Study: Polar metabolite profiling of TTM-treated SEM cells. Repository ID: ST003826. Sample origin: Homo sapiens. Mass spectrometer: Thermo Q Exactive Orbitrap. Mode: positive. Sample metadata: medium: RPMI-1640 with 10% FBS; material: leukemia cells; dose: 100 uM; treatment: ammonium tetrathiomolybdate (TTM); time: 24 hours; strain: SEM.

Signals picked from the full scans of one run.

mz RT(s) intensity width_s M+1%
452.931 311 1.5e5 17 -
138.116 312 9.2e5 20 -
212.104 312 3.3e5 66 -
85.029 312 3.1e5 34 -
160.074 312 2.7e5 14 -
216.059 312 2.4e5 20 -
217.091 312 2.2e5 45 -
236.077 312 1.9e5 29 -
732.556 312 1.9e5 33 -
374.109 312 1.7e5 53 -
270.109 312 1.5e5 13 -
163.076 312 1.4e5 8 -
108.045 312 1.3e5 20 -
79.021 313 7.7e5 40 -
202.072 313 6.6e5 51 -
81.045 313 5.4e5 120 -
221.056 313 4.0e5 23 -
270.098 313 3.3e5 68 -
295.212 313 3.0e5 22 -
289.104 313 2.3e5 21 -
233.114 313 2.0e5 55 -
205.091 313 2.0e5 36 -
260.125 313 1.6e5 31 -
265.083 313 1.5e5 9 -
229.200 313 1.3e5 20 -
289.138 314 2.9e5 21 -
284.125 314 2.5e5 25 -
383.219 314 2.0e5 51 -
309.109 314 1.6e5 39 -
294.055 314 1.6e5 14 -
722.512 314 1.6e5 23 -
263.051 314 1.5e5 13 -
413.023 314 1.4e5 5 -
268.104 314 1.4e5 12 -
158.191 314 1.3e5 22 -
90.092 314 1.3e5 18 -
790.625 314 1.3e5 8 -
830.909 314 1.2e5 7 -
348.130 314 1.2e5 16 -
190.072 316 6.0e5 35 -
